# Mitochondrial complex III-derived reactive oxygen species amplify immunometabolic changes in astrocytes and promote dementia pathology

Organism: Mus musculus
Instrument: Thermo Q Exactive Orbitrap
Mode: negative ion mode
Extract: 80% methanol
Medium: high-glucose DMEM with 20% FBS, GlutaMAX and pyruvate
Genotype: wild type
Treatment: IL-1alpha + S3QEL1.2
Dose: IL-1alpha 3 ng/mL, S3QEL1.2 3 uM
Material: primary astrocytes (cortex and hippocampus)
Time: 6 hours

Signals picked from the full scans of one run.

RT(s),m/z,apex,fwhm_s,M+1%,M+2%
813,252.924,1.1e5,20,-,-
813,534.802,7.3e4,18,-,-
813,404.053,6.1e4,55,-,-
813,296.869,4.3e4,12,-,-
813,272.019,4.1e4,13,-,-
813,157.025,3.7e4,63,-,-
813,413.870,3.0e4,14,-,-
813,352.849,2.8e4,20,-,-
814,273.013,2.1e5,13,-,-
814,256.910,5.8e4,24,-,-
814,256.917,3.4e4,20,-,-
814,162.041,3.0e4,29,-,-
814,239.140,2.8e4,29,-,-
814,450.838,2.6e4,18,-,-
814,176.020,2.5e4,8,-,-
814,608.836,2.4e4,17,-,-
815,369.977,1.8e5,15,-,-
815,156.912,1.0e5,15,-,-
815,414.858,5.5e4,23,-,-
815,332.980,4.8e4,12,-,-
815,370.989,3.9e4,8,-,-
815,140.012,3.3e4,19,-,-
815,128.039,3.2e4,24,-,-
815,176.943,2.9e4,17,-,-
817,182.997,1.0e5,18,-,-
817,454.976,8.3e4,14,-,-
817,416.966,4.7e4,18,-,-
817,625.186,4.5e4,17,-,-
817,398.955,4.5e4,14,-,-
817,478.921,3.2e4,12,-,-
817,154.982,3.0e4,6,-,-
817,200.943,2.8e4,22,-,-
818,184.996,6.8e4,6,-,-
818,261.073,6.4e4,11,-,-
818,476.958,5.6e4,13,-,-
818,337.000,4.0e4,10,-,-
818,113.061,3.4e4,260,-,-
818,131.091,3.1e4,176,-,-
818,519.051,3.1e4,5,-,-
818,178.044,2.7e4,197,-,-
818,358.948,2.4e4,6,-,-
819,378.981,4.7e4,14,-,-
819,574.936,3.2e4,9,-,-
819,243.062,3.1e4,10,-,-
820,361.029,1.7e5,13,-,-
820,263.962,3.5e4,28,-,-
820,185.118,2.8e4,14,-,-
820,216.013,2.7e4,246,-,-
820,260.963,2.4e4,15,-,-
822,445.016,2.9e5,14,14,-
822,402.011,2.5e5,15,14,-
822,242.985,6.6e4,282,-,-
822,296.895,3.2e4,20,-,-
822,150.020,2.8e4,238,-,-
822,264.967,2.7e4,6,-,-
822,92.025,2.4e4,23,-,-
823,457.993,1.0e5,11,-,-
823,184.996,9.7e4,20,-,-
823,94.981,8.7e4,296,-,-
823,829.080,7.9e4,15,-,-
823,807.098,6.4e4,15,32,-
823,430.945,5.7e4,20,-,-
823,264.960,3.7e4,19,-,-
824,246.062,8.9e4,24,-,-
824,338.066,5.5e4,14,-,-
824,156.998,5.0e4,289,-,-
824,317.099,4.5e4,11,-,-
824,121.040,4.1e4,14,-,-
825,306.067,2.3e5,11,26,-
825,731.104,1.4e5,14,29,-
825,851.059,3.4e4,10,-,-
825,112.052,3.2e4,15,-,-
825,503.092,3.0e4,8,-,-
825,753.082,2.7e4,13,-,-
827,146.046,3.2e5,17,7,-
827,633.127,1.8e5,15,26,11
827,184.992,1.0e5,27,-,-
827,284.967,7.0e4,22,-,-
827,247.057,3.9e4,11,-,-
827,106.041,3.3e4,77,-,-
827,128.040,3.1e4,50,-,-
827,166.014,2.5e4,25,-,-
827,927.055,2.4e4,13,-,-
828,340.940,1.9e5,32,-,-
828,190.036,1.8e5,13,-,-
828,205.035,1.4e5,15,-,-
828,376.029,4.8e4,9,-,-
828,377.013,4.0e4,15,-,-
828,362.888,3.6e4,14,-,-
828,179.046,3.4e4,228,-,-
828,819.119,3.3e4,10,-,-
828,432.055,2.6e4,13,-,-
829,797.137,1.1e5,13,33,-
829,285.911,7.8e4,17,-,-
829,247.166,3.7e4,17,-,-
829,282.917,3.5e4,20,-,-
829,114.028,3.4e4,94,-,-
830,586.059,7.9e4,16,-,-
830,192.023,6.3e4,65,-,-
830,522.882,6.1e4,15,-,-
830,136.991,5.9e4,293,-,-
830,402.908,5.2e4,23,-,-
830,319.007,4.9e4,14,-,-
830,114.936,4.2e4,27,-,-
830,171.041,2.4e4,41,-,-
832,288.959,2.6e5,26,-,-
832,281.969,2.3e5,26,-,-
832,206.967,2.2e5,18,-,-
832,378.964,1.4e5,11,-,-
832,412.935,1.3e5,14,-,-
832,500.900,9.3e4,18,-,-
832,392.960,8.0e4,11,-,-
832,490.938,7.6e4,11,-,-
832,376.011,4.9e4,22,-,-
832,302.010,3.6e4,10,-,-
832,266.976,3.4e4,14,-,-
832,92.747,2.9e4,10,-,-
832,150.002,2.8e4,266,-,-
832,181.062,2.4e4,34,-,-
833,304.944,3.2e5,19,-,-
833,402.921,3.2e5,18,-,-
833,184.979,1.7e5,23,-,-
833,424.903,6.1e4,21,-,-
833,370.959,5.6e4,13,-,-
833,368.925,5.2e4,27,-,-
833,492.069,4.8e4,24,-,-
833,377.968,4.6e4,8,-,-
833,426.866,3.1e4,13,-,-
833,620.856,3.0e4,8,-,-
833,382.887,2.6e4,11,-,-
833,128.018,2.6e4,29,-,-
833,178.051,2.6e4,18,-,-
834,306.908,3.5e5,26,-,-
834,380.939,2.1e5,22,-,-
834,554.123,6.2e4,14,-,-
834,502.860,5.0e4,17,-,-
834,524.843,4.2e4,18,-,-
834,500.885,3.9e4,14,-,-
834,184.918,3.7e4,24,-,-
834,227.941,2.7e4,21,-,-
834,273.483,2.4e4,8,-,-
836,261.007,1.2e5,21,-,-
836,118.999,8.9e4,18,-,-
836,282.954,8.0e4,18,-,-
836,290.948,8.0e4,24,-,-
836,445.004,5.4e4,12,-,-
836,447.000,3.6e4,13,-,-
836,101.036,2.8e4,58,-,-
836,121.041,2.5e4,14,-,-
836,228.938,2.4e4,15,-,-
837,404.885,1.5e5,26,-,-
837,149.009,1.3e5,16,-,-
837,626.125,9.6e4,14,29,-
837,287.963,7.6e4,23,-,-
837,202.029,2.7e4,11,-,-
838,219.562,2.7e5,14,19,-
838,366.937,7.6e4,28,-,-
838,306.999,4.1e4,12,-,-
839,440.132,1.4e5,18,28,-
839,489.076,1.2e5,12,-,-
839,630.819,2.6e4,16,-,-
841,303.083,2.5e5,12,13,-
841,236.023,1.6e5,13,-,-
841,402.896,8.4e4,36,-,-
841,538.109,7.0e4,13,-,-
841,285.073,5.3e4,12,-,-
841,352.849,3.5e4,24,-,-
841,308.057,2.8e4,29,-,-
842,259.013,3.7e5,24,7,-
842,401.060,1.2e5,13,-,-
842,195.906,7.7e4,35,-,-
842,275.872,3.8e4,51,-,-
842,287.995,3.2e4,13,-,-
842,143.054,3.0e4,73,-,-
842,418.917,2.9e4,26,-,-
842,192.911,2.7e4,20,-,-
843,276.937,8.9e4,30,-,-
843,434.851,7.9e4,25,-,-
843,165.040,6.2e4,18,-,-
843,96.973,5.0e4,24,-,-
843,554.823,2.9e4,22,-,-
843,436.840,2.8e4,20,-,-
845,588.075,1.2e5,16,20,-
845,209.030,1.1e5,18,-,-
845,154.928,6.4e4,54,-,-
845,280.910,4.9e4,26,-,-
845,307.080,4.9e4,63,-,-
845,210.932,4.5e4,17,-,-
845,238.910,4.3e4,26,-,-
845,256.910,3.7e4,14,-,-
845,256.917,2.6e4,13,-,-
846,640.140,1.6e5,13,27,-
846,242.007,5.8e4,14,-,-
846,255.913,4.9e4,20,-,-
846,272.924,4.4e4,20,-,-
846,408.891,3.3e4,25,-,-
846,202.029,3.2e4,14,-,-
846,396.896,3.0e4,24,-,-
846,354.838,2.7e4,13,-,-
846,332.891,2.6e4,13,-,-
846,159.965,2.5e4,25,-,-
846,149.036,2.5e4,31,-,-
847,314.880,2.7e5,14,-,-
847,236.903,1.7e5,20,-,-
847,234.914,1.2e5,14,-,-
847,208.934,1.0e5,20,-,-
847,272.883,6.1e4,49,-,-
847,312.891,5.5e4,13,-,-
847,167.035,4.6e4,260,-,-
847,330.901,4.4e4,13,-,-
847,176.944,4.2e4,21,-,-
847,260.963,4.0e4,26,-,-
847,374.846,3.5e4,11,-,-
847,396.854,3.2e4,20,-,-
847,163.015,2.9e4,257,-,-
847,179.020,2.9e4,7,-,-
847,456.832,2.8e4,17,-,-
847,181.009,2.6e4,26,-,-
847,260.910,2.5e4,8,-,-
849,252.924,2.0e5,14,-,-
849,336.887,2.0e5,25,-,-
849,261.073,1.3e5,11,-,-
849,298.931,1.0e5,27,-,-
849,175.998,9.6e4,13,-,-
849,356.861,7.3e4,24,-,-
849,394.846,7.0e4,16,-,-
849,175.946,5.4e4,22,-,-
849,374.986,4.4e4,12,-,-
849,476.820,4.1e4,24,-,-
849,296.869,3.7e4,13,-,-
849,475.060,3.7e4,8,-,-
849,156.925,2.4e4,17,-,-
849,315.879,2.4e4,11,-,-
850,289.068,3.1e5,11,11,-
850,238.981,1.0e5,71,-,-
850,271.057,9.7e4,9,-,-
850,387.045,7.5e4,9,-,-
850,570.941,5.7e4,12,-,-
850,472.963,4.5e4,11,-,-
850,298.919,3.5e4,24,-,-
850,181.947,2.9e4,24,-,-
850,162.041,2.9e4,17,-,-
850,358.887,2.7e4,18,-,-
850,232.979,2.3e4,25,-,-
851,450.981,1.1e5,13,-,-
851,276.895,6.1e4,24,-,-
851,410.880,5.7e4,26,-,-
851,456.847,5.2e4,22,-,-
851,378.887,3.1e4,24,-,-
853,260.976,9.6e4,29,-,-
853,384.886,6.8e4,16,-,-
853,328.925,3.4e4,23,-,-
853,358.869,3.4e4,16,-,-
853,294.906,2.6e4,17,-,-
853,312.903,2.4e4,21,-,-
854,322.930,2.1e5,10,-,-
854,247.057,1.8e5,13,-,-
854,457.050,1.0e5,10,-,-
854,139.040,3.4e4,27,-,-
854,474.059,3.3e4,8,-,-
854,400.907,2.8e4,8,-,-
854,121.040,2.4e4,12,-,-
855,156.936,8.7e4,14,-,-
855,166.967,7.5e4,8,-,-
855,362.929,3.4e4,10,-,-
855,426.994,2.4e4,5,-,-
857,535.084,1.0e5,18,44,-
857,263.958,9.6e4,13,-,-
857,229.047,5.1e4,13,-,-
857,245.951,4.4e4,14,-,-
857,98.967,4.1e4,156,-,-
857,228.921,3.9e4,12,-,-
857,210.972,3.2e4,12,-,-
857,288.950,3.1e4,13,-,-
857,223.020,3.0e4,20,-,-
857,482.890,2.6e4,7,-,-
857,250.948,2.6e4,17,-,-
858,88.988,3.6e5,17,-,-
858,286.934,1.2e5,13,-,-
858,384.911,1.0e5,9,-,-
858,186.965,6.5e4,14,-,-
858,308.916,3.2e4,9,-,-
858,387.034,2.6e4,6,-,-
859,246.941,3.4e5,12,-,-
859,138.980,1.1e5,17,-,-
859,158.910,4.1e4,12,-,-
859,701.884,3.1e4,23,-,-
859,288.898,2.7e4,9,-,-
859,136.048,2.4e4,21,-,-
860,376.914,1.8e5,12,-,-
860,504.944,1.2e5,17,-,-
860,188.957,9.4e4,10,-,-
860,264.957,8.2e4,6,-,-
860,586.934,7.3e4,17,-,-
860,603.908,4.2e4,19,-,-
860,270.949,4.1e4,15,-,-
860,96.956,4.1e4,11,-,-
860,384.900,3.8e4,12,-,-
860,316.946,3.6e4,9,-,-
862,286.924,1.4e5,11,-,-
862,300.950,1.3e5,13,30,-
862,198.908,8.0e4,13,-,-
862,256.971,6.3e4,12,-,-
862,96.973,4.1e4,22,-,-
862,263.968,4.0e4,11,-,-
862,344.878,3.9e4,18,-,-
862,72.009,2.8e4,128,-,-
862,242.080,2.7e4,15,-,-
862,222.070,2.5e4,52,-,-
863,252.960,1.8e5,17,-,-
863,700.881,1.4e5,17,-,-
863,178.922,1.2e5,14,-,-
863,342.920,1.1e5,14,-,-
863,267.900,8.2e4,15,-,-
863,624.889,7.5e4,20,-,-
863,269.950,7.4e4,14,-,-
863,493.945,5.6e4,10,-,-
863,403.998,5.4e4,17,-,-
863,197.057,2.9e4,32,-,-
863,177.926,2.5e4,9,-,-
864,246.932,1.2e5,13,-,-
864,306.899,7.3e4,17,-,-
864,178.930,5.0e4,11,-,-
864,187.025,3.5e4,14,-,-
864,158.916,2.6e4,9,-,-
864,193.072,2.4e4,54,-,-
864,299.955,2.3e4,15,-,-
866,324.909,2.7e5,14,-,-
866,282.971,1.3e5,13,-,-
866,114.936,4.5e4,32,-,-
866,140.072,3.0e4,35,-,-
866,798.852,2.9e4,11,-,-
867,602.908,2.0e5,17,-,-
867,442.017,1.4e5,18,18,-
867,96.957,7.8e4,5,-,-
867,240.977,6.2e4,15,-,-
867,722.864,5.4e4,19,-,-
867,273.002,5.4e4,17,-,-
867,370.969,4.5e4,14,-,-
867,79.957,4.1e4,14,-,-
867,275.017,3.5e4,32,-,-
867,135.895,3.5e4,57,-,-
867,155.010,3.4e4,256,-,-
867,702.876,3.0e4,11,-,-
867,185.118,2.8e4,221,-,-
867,163.051,2.8e4,49,-,-
868,218.905,1.5e5,13,-,-
868,314.876,1.5e5,10,-,-
868,484.966,1.1e5,17,-,-
868,580.928,6.9e4,6,-,-
868,412.850,4.0e4,10,-,-
868,115.051,3.7e4,265,-,-
868,217.909,3.1e4,11,-,-
868,539.984,2.6e4,5,-,-
869,336.858,1.9e5,10,-,-
869,118.942,1.1e5,18,-,-
869,159.066,6.4e4,299,-,-
869,178.951,5.2e4,15,-,-
869,196.920,4.5e4,9,-,-
869,198.927,4.3e4,13,-,-
869,820.828,4.0e4,6,-,-
869,197.922,2.8e4,10,-,-
869,386.095,2.7e4,13,-,-
869,434.833,2.7e4,11,-,-
869,155.035,2.7e4,64,-,-
869,338.854,2.6e4,6,-,-
869,136.015,2.5e4,43,-,-
869,352.832,2.4e4,6,-,-
869,111.031,2.4e4,13,-,-
871,176.917,2.6e5,13,-,-
871,97.959,1.2e5,15,-,-
871,232.883,9.0e4,15,-,-
871,314.886,7.8e4,13,-,-
871,254.894,7.6e4,14,-,-
871,276.842,6.6e4,10,-,-
871,259.839,4.9e4,10,-,-
871,236.884,3.5e4,9,-,-
871,284.949,3.2e4,22,-,-
871,312.894,3.2e4,20,-,-
871,414.837,3.1e4,8,-,-
871,314.864,3.0e4,8,-,-
871,155.071,2.7e4,113,-,-
872,196.885,3.3e5,15,-,-
872,336.868,1.1e5,17,-,-
872,218.944,9.5e4,18,-,-
872,178.963,6.3e4,18,-,-
872,197.885,4.9e4,14,-,-
872,153.019,4.0e4,259,-,-
872,236.893,3.8e4,23,-,-
872,238.891,3.6e4,15,-,-
872,334.870,3.5e4,14,-,-
872,194.997,3.0e4,10,-,-
872,179.035,2.5e4,187,-,-
872,178.051,2.5e4,53,-,-
872,178.913,2.5e4,10,-,-
873,368.968,5.5e4,18,-,-
873,579.944,5.4e4,8,-,-
873,276.927,4.0e4,18,-,-
873,218.914,3.6e4,18,-,-
873,128.040,2.9e4,50,-,-
